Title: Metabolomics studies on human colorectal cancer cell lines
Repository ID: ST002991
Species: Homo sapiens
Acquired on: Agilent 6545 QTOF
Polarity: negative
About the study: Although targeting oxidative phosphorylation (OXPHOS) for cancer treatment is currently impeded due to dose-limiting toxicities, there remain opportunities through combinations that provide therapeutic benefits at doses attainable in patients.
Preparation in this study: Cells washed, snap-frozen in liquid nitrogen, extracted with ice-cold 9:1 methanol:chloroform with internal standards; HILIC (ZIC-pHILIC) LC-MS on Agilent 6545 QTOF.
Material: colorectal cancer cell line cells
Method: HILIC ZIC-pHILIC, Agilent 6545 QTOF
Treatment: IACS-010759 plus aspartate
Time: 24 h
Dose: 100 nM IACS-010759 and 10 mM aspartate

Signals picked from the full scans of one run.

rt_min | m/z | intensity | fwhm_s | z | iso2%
15.80 | 60.010 | 3.8e3 | 54 | - | -
15.80 | 222.084 | 2.6e3 | 7 | - | -
15.82 | 368.043 | 6.3e3 | 20 | - | -
15.82 | 269.014 | 2.7e3 | 22 | - | -
15.82 | 167.836 | 2.5e3 | 36 | - | -
15.84 | 120.053 | 5.5e3 | 15 | - | -
15.84 | 394.997 | 3.5e3 | 26 | - | -
15.84 | 211.949 | 2.8e3 | 24 | - | -
15.84 | 154.052 | 2.7e3 | 50 | - | -
15.85 | 234.925 | 5.6e3 | 9 | - | -
15.85 | 450.028 | 2.7e3 | 20 | - | -
15.86 | 390.018 | 2.4e3 | 24 | - | -
15.87 | 383.198 | 2.7e3 | 20 | - | -
15.87 | 562.899 | 2.0e3 | 14 | - | -
15.88 | 348.889 | 8.2e3 | 38 | - | -
15.88 | 285.044 | 4.9e3 | 18 | - | -
15.88 | 134.047 | 3.9e3 | 24 | - | -
15.88 | 289.908 | 3.3e3 | 43 | - | -
15.88 | 337.925 | 2.8e3 | 5 | - | -
15.88 | 267.036 | 2.0e3 | 15 | - | -
15.90 | 383.175 | 5.8e3 | 18 | - | -
15.90 | 290.068 | 4.8e3 | 20 | - | -
15.90 | 350.866 | 4.0e3 | 41 | - | -
15.90 | 168.059 | 3.6e3 | 24 | - | -
15.90 | 418.097 | 3.0e3 | 10 | - | -
15.90 | 267.018 | 2.7e3 | 14 | - | -
15.91 | 291.085 | 8.7e3 | 18 | - | -
15.91 | 361.089 | 4.1e3 | 22 | - | -
15.91 | 720.057 | 3.1e3 | 15 | - | -
15.91 | 377.156 | 3.0e3 | 18 | - | -
15.91 | 361.113 | 2.1e3 | 16 | - | -
15.91 | 270.898 | 2.1e3 | 44 | - | -
15.91 | 212.946 | 2.0e3 | 9 | - | -
15.92 | 364.888 | 4.7e3 | 46 | - | -
15.92 | 698.075 | 3.5e3 | 14 | - | -
15.92 | 576.027 | 2.5e3 | 14 | - | -
15.92 | 329.116 | 2.2e3 | 57 | - | -
15.93 | 222.065 | 6.3e3 | 20 | - | -
15.93 | 369.063 | 6.1e3 | 21 | - | -
15.93 | 363.021 | 3.1e3 | 22 | - | -
15.93 | 288.994 | 3.0e3 | 34 | - | -
15.93 | 285.064 | 2.5e3 | 21 | - | -
15.93 | 603.986 | 2.1e3 | 18 | - | -
15.94 | 168.043 | 7.4e3 | 22 | - | -
15.94 | 196.903 | 3.1e3 | 57 | - | -
15.94 | 213.087 | 2.8e3 | 20 | - | -
15.94 | 364.910 | 2.5e3 | 24 | - | -
15.94 | 273.054 | 2.1e3 | 18 | - | -
15.96 | 238.978 | 3.8e3 | 139 | - | -
15.96 | 222.083 | 3.5e3 | 16 | - | -
15.97 | 219.045 | 1.0e4 | 20 | - | -
15.97 | 326.030 | 3.4e3 | 14 | - | -
15.97 | 444.994 | 3.0e3 | 11 | - | -
15.99 | 195.067 | 5.6e3 | 39 | - | -
15.99 | 220.047 | 2.8e3 | 20 | - | -
15.99 | 366.885 | 2.7e3 | 47 | - | -
15.99 | 244.985 | 2.5e3 | 49 | - | -
16.00 | 174.971 | 2.5e3 | 21 | - | -
16.00 | 344.999 | 2.4e3 | 6 | - | -
16.01 | 541.081 | 3.4e3 | 14 | - | -
16.02 | 174.956 | 4.3e3 | 21 | - | -
16.02 | 123.902 | 2.8e3 | 41 | - | -
16.03 | 307.113 | 3.3e3 | 17 | - | -
16.03 | 125.900 | 2.0e3 | 39 | - | -
16.04 | 724.073 | 4.7e3 | 18 | - | -
16.04 | 331.001 | 2.4e3 | 28 | - | -
16.04 | 336.919 | 2.1e3 | 24 | - | -
16.05 | 233.924 | 8.0e3 | 68 | - | -
16.05 | 220.028 | 3.9e3 | 20 | - | -
16.05 | 435.103 | 3.5e3 | 9 | - | -
16.05 | 235.007 | 2.8e3 | 161 | - | -
16.06 | 562.033 | 6.8e3 | 17 | - | -
16.06 | 352.097 | 5.6e3 | 7 | - | -
16.06 | 186.088 | 2.2e3 | 19 | - | -
16.09 | 684.081 | 8.3e3 | 18 | 1 | -
16.09 | 562.060 | 3.2e3 | 20 | - | -
16.09 | 165.056 | 2.8e3 | 26 | - | -
16.10 | 181.071 | 1.0e4 | 24 | - | -
16.10 | 282.063 | 4.2e3 | 34 | - | -
16.10 | 746.054 | 3.6e3 | 16 | 1 | -
16.10 | 181.044 | 2.7e3 | 16 | - | -
16.10 | 282.086 | 2.5e3 | 24 | - | -
16.12 | 181.088 | 4.8e3 | 25 | - | -
16.13 | 233.942 | 4.3e3 | 73 | - | -
16.14 | 181.028 | 4.6e3 | 20 | - | -
16.14 | 154.056 | 2.0e3 | 11 | - | -
16.17 | 310.901 | 7.0e3 | 20 | - | -
16.18 | 293.890 | 2.9e3 | 18 | - | -
16.18 | 294.899 | 2.8e3 | 17 | - | -
16.18 | 391.907 | 2.5e3 | 16 | - | -
16.18 | 247.443 | 2.2e3 | 9 | - | -
16.18 | 235.972 | 2.0e3 | 19 | - | -
16.19 | 136.951 | 9.5e3 | 16 | - | -
16.19 | 231.004 | 2.8e3 | 64 | - | -
16.20 | 157.051 | 2.9e3 | 24 | - | -
16.20 | 122.984 | 2.9e3 | 24 | - | -
16.20 | 189.036 | 2.8e3 | 31 | - | -
16.20 | 228.932 | 2.4e3 | 21 | - | -
16.21 | 115.921 | 4.0e3 | 27 | - | -
16.21 | 156.958 | 3.6e3 | 9 | - | -
16.21 | 137.936 | 2.8e3 | 16 | - | -
16.22 | 292.890 | 1.0e4 | 18 | - | -
16.22 | 78.968 | 5.6e3 | 45 | - | -
16.22 | 292.911 | 5.1e3 | 17 | - | -
16.22 | 313.951 | 4.8e3 | 21 | - | -
16.22 | 319.099 | 3.0e3 | 20 | - | -
16.22 | 326.032 | 2.5e3 | 17 | - | -
16.22 | 360.067 | 2.2e3 | 14 | - | -
16.23 | 313.930 | 1.0e4 | 19 | - | -
16.23 | 235.953 | 3.9e3 | 22 | - | -
16.23 | 132.923 | 3.2e3 | 23 | - | -
16.23 | 60.994 | 2.4e3 | 9 | - | -
16.24 | 339.924 | 5.8e3 | 46 | - | -
16.24 | 157.037 | 4.7e3 | 19 | - | -
16.24 | 281.002 | 3.4e3 | 60 | - | -
16.24 | 197.022 | 3.0e3 | 16 | - | -
16.24 | 314.928 | 2.3e3 | 33 | - | -
16.24 | 257.933 | 2.0e3 | 3 | - | -
16.24 | 197.040 | 2.0e3 | 10 | - | -
16.26 | 155.947 | 8.9e3 | 18 | - | -
16.26 | 318.116 | 7.2e3 | 16 | - | -
16.26 | 95.992 | 6.1e3 | 116 | - | -
16.26 | 156.946 | 5.7e3 | 13 | - | -
16.26 | 155.962 | 4.1e3 | 17 | - | -
16.26 | 125.001 | 2.2e3 | 20 | - | -
16.26 | 169.098 | 2.0e3 | 23 | - | -
16.27 | 444.995 | 3.1e3 | 6 | - | -
16.27 | 344.998 | 2.5e3 | 12 | - | -
16.28 | 192.988 | 2.9e3 | 15 | - | -
16.28 | 100.934 | 2.7e3 | 30 | - | -
16.28 | 77.981 | 2.4e3 | 61 | - | -
16.29 | 188.939 | 3.9e3 | 22 | - | -
16.29 | 256.094 | 3.8e3 | 20 | - | -
16.30 | 369.992 | 5.8e3 | 11 | - | -
16.30 | 239.022 | 3.0e3 | 9 | - | -
16.30 | 130.051 | 2.9e3 | 11 | - | -
16.30 | 370.014 | 2.9e3 | 7 | - | -
16.30 | 202.034 | 2.0e3 | 14 | - | -
16.31 | 217.030 | 9.9e3 | 19 | - | -
16.31 | 298.989 | 2.6e3 | 10 | - | -
16.31 | 116.929 | 2.2e3 | 22 | - | -
16.31 | 471.104 | 2.0e3 | 18 | - | -
16.32 | 259.089 | 8.4e3 | 10 | - | -
16.32 | 259.110 | 3.9e3 | 10 | - | -
16.32 | 140.033 | 3.0e3 | 11 | - | -
16.32 | 215.089 | 2.0e3 | 9 | - | -
16.33 | 131.046 | 5.4e3 | 16 | - | -
16.33 | 131.060 | 3.6e3 | 12 | - | -
16.35 | 179.072 | 8.0e3 | 11 | - | -
16.35 | 89.037 | 7.8e3 | 14 | - | -
16.35 | 113.037 | 5.4e3 | 39 | - | -
16.35 | 351.981 | 3.1e3 | 10 | - | -
16.35 | 196.028 | 2.9e3 | 9 | - | -
16.35 | 177.036 | 2.3e3 | 8 | - | -
16.35 | 359.117 | 2.2e3 | 14 | - | -
16.36 | 299.137 | 8.6e3 | 14 | 1 | -
16.36 | 219.067 | 7.0e3 | 41 | - | -
16.36 | 120.054 | 6.8e3 | 39 | - | -
16.36 | 60.019 | 2.4e3 | 47 | - | -
16.37 | 101.037 | 3.4e3 | 19 | - | -
16.37 | 191.015 | 2.3e3 | 8 | - | -
16.38 | 165.019 | 8.7e3 | 20 | - | -
16.38 | 352.097 | 8.4e3 | 5 | 1 | -
16.38 | 101.025 | 6.0e3 | 50 | - | -
16.38 | 233.039 | 2.9e3 | 36 | - | -
16.38 | 417.210 | 2.3e3 | 11 | - | -
16.38 | 200.056 | 2.3e3 | 26 | - | -
16.38 | 311.108 | 2.0e3 | 12 | - | -
16.39 | 121.030 | 4.9e3 | 22 | - | -
16.39 | 231.116 | 4.2e3 | 9 | - | -
16.39 | 189.032 | 3.3e3 | 8 | - | -
16.39 | 430.154 | 2.7e3 | 13 | - | -
16.39 | 174.077 | 2.5e3 | 20 | - | -
16.39 | 340.073 | 2.3e3 | 9 | - | -
16.39 | 491.078 | 2.0e3 | 14 | - | -
16.40 | 416.087 | 5.1e3 | 46 | - | -
16.40 | 374.093 | 3.2e3 | 23 | - | -
16.40 | 311.187 | 2.5e3 | 21 | - | -
16.40 | 366.012 | 2.2e3 | 20 | - | -
16.40 | 438.982 | 2.0e3 | 22 | - | -
16.41 | 231.096 | 8.9e3 | 9 | - | -
16.41 | 458.201 | 5.4e3 | 14 | - | -
16.41 | 223.170 | 3.3e3 | 48 | - | -
16.41 | 472.156 | 3.0e3 | 15 | - | -
16.41 | 416.111 | 2.9e3 | 10 | - | -
16.41 | 483.735 | 2.2e3 | 22 | - | -
16.42 | 242.073 | 6.8e3 | 34 | - | -
16.42 | 417.186 | 4.3e3 | 30 | 1 | -
16.42 | 339.198 | 2.3e3 | 39 | - | -
16.42 | 344.998 | 2.1e3 | 17 | - | -
16.44 | 259.056 | 5.4e3 | 11 | - | -
16.44 | 350.060 | 5.2e3 | 26 | - | -
16.44 | 701.085 | 4.3e3 | 14 | 1 | -
16.44 | 680.106 | 3.9e3 | 20 | - | -
16.44 | 394.997 | 3.6e3 | 76 | - | -
16.44 | 238.127 | 2.5e3 | 38 | - | -
16.44 | 121.043 | 2.3e3 | 28 | - | -
16.44 | 310.121 | 2.0e3 | 5 | - | -
16.45 | 302.098 | 4.7e3 | 15 | - | -
16.45 | 372.021 | 4.6e3 | 16 | - | -
16.45 | 242.098 | 2.8e3 | 11 | - | -
16.45 | 469.943 | 2.6e3 | 85 | - | -
16.45 | 111.001 | 2.4e3 | 8 | - | -
16.45 | 329.118 | 2.4e3 | 23 | - | -
16.46 | 695.077 | 2.8e3 | 16 | - | -
16.46 | 469.095 | 2.0e3 | 19 | - | -
16.47 | 361.027 | 5.5e3 | 16 | - | -
16.47 | 436.084 | 3.2e3 | 6 | - | -
16.47 | 95.953 | 3.1e3 | 11 | - | -
16.48 | 360.009 | 3.2e3 | 20 | - | -
16.48 | 366.041 | 2.7e3 | 19 | - | -
16.48 | 603.986 | 2.5e3 | 18 | - | -
16.48 | 232.065 | 2.4e3 | 16 | - | -
16.48 | 153.082 | 2.4e3 | 22 | - | -
16.48 | 100.077 | 2.3e3 | 16 | - | -
16.49 | 986.184 | 5.6e3 | 15 | - | -
16.49 | 302.120 | 2.8e3 | 15 | - | -
16.49 | 181.006 | 2.3e3 | 54 | - | -
16.50 | 435.083 | 9.7e3 | 20 | - | -
16.50 | 210.088 | 7.3e3 | 19 | - | -
16.50 | 210.106 | 4.1e3 | 18 | - | -
16.50 | 1008.165 | 4.0e3 | 16 | 1 | 34
16.50 | 205.052 | 3.5e3 | 32 | - | -
16.50 | 673.095 | 2.9e3 | 18 | - | -
16.50 | 262.105 | 2.2e3 | 7 | - | -
16.52 | 231.081 | 1.0e4 | 12 | - | -
16.52 | 99.057 | 7.5e3 | 21 | - | -
16.52 | 637.140 | 6.5e3 | 17 | 1 | -
16.52 | 435.105 | 5.0e3 | 12 | - | -
16.52 | 144.046 | 3.8e3 | 41 | - | -
16.52 | 1030.148 | 2.9e3 | 18 | 1 | -
16.52 | 481.109 | 2.1e3 | 22 | - | -
16.52 | 87.069 | 2.0e3 | 12 | - | -
16.53 | 283.029 | 1.0e4 | 52 | - | -
16.53 | 283.048 | 5.1e3 | 45 | - | -
16.53 | 942.221 | 4.9e3 | 15 | - | -
16.53 | 344.036 | 4.5e3 | 18 | - | -
16.53 | 488.027 | 3.7e3 | 16 | - | -
16.53 | 651.113 | 3.3e3 | 18 | - | -
16.53 | 171.077 | 2.9e3 | 22 | - | -
16.53 | 226.082 | 2.6e3 | 22 | - | -
16.53 | 295.023 | 2.3e3 | 13 | - | -
16.53 | 190.060 | 2.3e3 | 20 | - | -
16.53 | 444.996 | 2.2e3 | 5 | - | -
16.53 | 313.034 | 2.2e3 | 17 | - | -
16.53 | 477.725 | 2.0e3 | 14 | - | -
16.53 | 181.079 | 2.0e3 | 20 | - | -
16.54 | 352.097 | 7.8e3 | 9 | - | -
16.54 | 160.023 | 5.0e3 | 21 | - | -
16.54 | 252.014 | 3.5e3 | 18 | - | -
16.54 | 99.069 | 3.3e3 | 22 | - | -
16.54 | 436.085 | 3.0e3 | 16 | - | -
16.54 | 242.098 | 2.9e3 | 17 | - | -
16.54 | 342.024 | 2.9e3 | 22 | - | -
16.54 | 252.033 | 2.0e3 | 18 | - | -
16.55 | 170.046 | 5.6e3 | 20 | - | -
16.55 | 189.032 | 2.8e3 | 9 | - | -
16.55 | 170.062 | 2.7e3 | 19 | - | -
16.55 | 417.209 | 2.4e3 | 14 | - | -
16.55 | 231.002 | 2.2e3 | 7 | - | -
16.55 | 342.046 | 2.2e3 | 19 | - | -
16.55 | 421.995 | 2.1e3 | 19 | - | -
16.56 | 160.007 | 8.8e3 | 21 | - | -
16.56 | 254.097 | 6.8e3 | 20 | - | -
16.56 | 302.044 | 3.3e3 | 17 | - | -
16.56 | 410.049 | 3.3e3 | 18 | - | -
16.56 | 112.041 | 2.9e3 | 21 | - | -
16.56 | 987.186 | 2.7e3 | 15 | 1 | -
16.56 | 494.125 | 2.5e3 | 16 | - | -
16.56 | 141.081 | 2.4e3 | 22 | - | -
16.56 | 208.028 | 2.2e3 | 19 | - | -
16.57 | 964.203 | 8.3e3 | 14 | 1 | 29
16.57 | 228.116 | 7.8e3 | 20 | - | -
16.57 | 144.066 | 7.4e3 | 20 | - | -
16.57 | 184.109 | 4.3e3 | 19 | - | -
16.57 | 86.025 | 4.1e3 | 19 | - | -
16.57 | 185.057 | 3.4e3 | 22 | - | -
16.57 | 199.072 | 2.9e3 | 22 | - | -
16.57 | 611.141 | 2.9e3 | 16 | 1 | -
16.57 | 416.110 | 2.4e3 | 8 | - | -
16.57 | 810.171 | 2.3e3 | 13 | - | -
16.57 | 943.223 | 2.2e3 | 16 | 1 | -
16.57 | 99.045 | 2.1e3 | 4 | - | -
16.57 | 125.035 | 2.0e3 | 17 | - | -
16.58 | 161.061 | 8.5e3 | 29 | - | -
16.58 | 197.056 | 4.5e3 | 22 | - | -
16.58 | 659.118 | 3.4e3 | 13 | - | -
16.58 | 144.081 | 3.2e3 | 18 | - | -
16.58 | 309.039 | 2.9e3 | 13 | - | -
16.58 | 198.105 | 2.8e3 | 22 | - | -
16.59 | 177.034 | 9.6e3 | 22 | - | -
16.59 | 321.107 | 6.6e3 | 22 | - | -
16.59 | 260.107 | 5.8e3 | 11 | - | -
16.59 | 243.061 | 3.4e3 | 22 | - | -
16.59 | 197.074 | 2.6e3 | 22 | - | -
16.61 | 262.087 | 6.0e3 | 20 | - | -
16.61 | 141.067 | 4.8e3 | 17 | - | -
16.61 | 216.099 | 3.8e3 | 19 | - | -
16.62 | 288.085 | 9.0e3 | 21 | - | -
16.62 | 155.082 | 5.6e3 | 21 | - | -
16.62 | 329.087 | 5.0e3 | 29 | - | -
16.62 | 87.057 | 3.8e3 | 20 | - | -
16.62 | 310.077 | 3.4e3 | 11 | - | -
16.62 | 130.076 | 2.8e3 | 23 | - | -
16.62 | 127.065 | 2.7e3 | 13 | - | -
16.63 | 153.067 | 5.3e3 | 22 | - | -
16.63 | 188.035 | 3.6e3 | 11 | - | -
16.63 | 561.875 | 2.4e3 | 49 | - | -
16.63 | 331.000 | 2.1e3 | 30 | - | -
16.64 | 273.110 | 5.9e3 | 9 | - | -
16.64 | 261.091 | 5.8e3 | 22 | - | -
16.64 | 198.088 | 5.4e3 | 20 | - | -
16.64 | 177.050 | 4.6e3 | 22 | - | -
16.64 | 322.088 | 2.0e3 | 17 | - | -
16.65 | 529.044 | 3.6e3 | 19 | - | -
16.65 | 181.061 | 3.3e3 | 21 | - | -
16.65 | 152.535 | 3.0e3 | 20 | - | -
16.66 | 155.097 | 3.0e3 | 20 | - | -
16.66 | 191.017 | 2.5e3 | 67 | - | -
16.66 | 1125.285 | 2.5e3 | 9 | 1 | -
16.66 | 328.904 | 2.3e3 | 33 | - | -
16.66 | 238.127 | 2.3e3 | 18 | - | -
16.66 | 206.012 | 2.3e3 | 17 | - | -
16.67 | 796.223 | 7.0e3 | 9 | 1 | 25
16.67 | 468.153 | 2.5e3 | 20 | - | -
16.67 | 243.082 | 2.4e3 | 23 | - | -
16.67 | 1147.266 | 2.4e3 | 9 | 1 | -
16.67 | 330.055 | 2.1e3 | 6 | - | -
16.68 | 130.062 | 5.0e3 | 25 | - | -
16.68 | 282.034 | 2.9e3 | 34 | - | -
16.68 | 199.090 | 2.2e3 | 26 | - | -
16.70 | 818.204 | 5.9e3 | 11 | - | -
16.70 | 204.052 | 3.9e3 | 17 | - | -
16.70 | 862.168 | 3.0e3 | 11 | 1 | -
16.70 | 603.984 | 2.5e3 | 7 | - | -
16.71 | 229.102 | 2.1e3 | 21 | - | -
16.71 | 131.047 | 2.1e3 | 7 | - | -
16.72 | 489.141 | 8.2e3 | 12 | 1 | -
16.72 | 840.186 | 4.3e3 | 11 | 1 | -
16.72 | 162.041 | 4.1e3 | 18 | - | -
16.72 | 295.092 | 2.7e3 | 12 | - | -
16.72 | 310.124 | 2.4e3 | 21 | - | -
16.73 | 511.123 | 7.4e3 | 13 | - | -
16.73 | 511.147 | 4.1e3 | 6 | - | -
16.73 | 111.001 | 2.7e3 | 45 | - | -
16.73 | 819.205 | 2.2e3 | 11 | - | -
16.74 | 162.023 | 9.2e3 | 15 | - | -
16.74 | 468.127 | 5.0e3 | 16 | - | -
16.74 | 533.105 | 3.6e3 | 11 | - | -
16.74 | 382.099 | 3.4e3 | 14 | - | -
16.74 | 189.032 | 2.4e3 | 11 | - | -
16.74 | 1001.267 | 2.2e3 | 10 | - | -
16.75 | 265.082 | 5.3e3 | 20 | - | -
16.76 | 368.130 | 4.0e3 | 41 | - | -
16.76 | 694.187 | 3.8e3 | 11 | 1 | -
16.76 | 133.014 | 3.0e3 | 19 | - | -
16.76 | 477.728 | 2.0e3 | 15 | 3 | -
16.77 | 366.130 | 5.8e3 | 40 | - | -
16.77 | 512.123 | 2.1e3 | 14 | - | -
16.79 | 180.952 | 5.3e3 | 16 | - | -
16.79 | 179.072 | 4.9e3 | 10 | - | -
16.80 | 174.952 | 5.7e3 | 26 | - | -
16.80 | 118.952 | 3.4e3 | 17 | - | -
16.81 | 115.017 | 9.0e3 | 18 | - | -
16.81 | 122.907 | 4.8e3 | 22 | - | -
16.81 | 265.102 | 2.5e3 | 18 | - | -
16.82 | 267.159 | 2.5e3 | 54 | - | -
16.82 | 548.187 | 2.1e3 | 14 | - | -
16.82 | 244.032 | 2.1e3 | 9 | - | -
16.83 | 449.105 | 2.8e3 | 15 | - | -
16.83 | 98.974 | 2.1e3 | 16 | - | -
16.83 | 241.965 | 2.0e3 | 28 | - | -
16.84 | 280.035 | 4.4e3 | 14 | - | -
16.84 | 280.054 | 2.8e3 | 16 | - | -
16.84 | 136.960 | 2.0e3 | 18 | - | -
16.85 | 60.994 | 7.0e3 | 20 | - | -
16.85 | 534.158 | 3.3e3 | 12 | - | -
16.85 | 373.081 | 2.9e3 | 33 | - | -
16.85 | 351.114 | 2.2e3 | 17 | - | -
16.86 | 122.998 | 8.9e3 | 20 | - | -
16.86 | 152.027 | 3.5e3 | 16 | - | -
16.88 | 351.092 | 4.5e3 | 16 | - | -
16.88 | 418.097 | 2.6e3 | 7 | - | -
16.88 | 520.125 | 2.5e3 | 3 | - | -
16.88 | 118.965 | 2.1e3 | 16 | - | -
16.88 | 260.036 | 2.0e3 | 18 | - | -
16.88 | 344.999 | 2.0e3 | 22 | - | -
16.89 | 154.033 | 2.7e3 | 20 | - | -
16.89 | 245.079 | 2.2e3 | 10 | - | -
16.90 | 147.030 | 4.6e3 | 66 | - | -
16.90 | 122.921 | 2.2e3 | 22 | - | -
16.92 | 123.993 | 1.0e4 | 19 | - | -
16.92 | 152.012 | 6.5e3 | 19 | - | -
16.92 | 61.003 | 3.9e3 | 21 | - | -
16.92 | 327.131 | 2.5e3 | 21 | - | -
16.94 | 103.072 | 5.4e3 | 25 | - | -
16.95 | 681.211 | 3.8e3 | 12 | - | -
16.95 | 864.276 | 2.4e3 | 12 | - | -
16.97 | 329.113 | 6.0e3 | 18 | - | -
16.98 | 703.194 | 2.9e3 | 14 | - | -
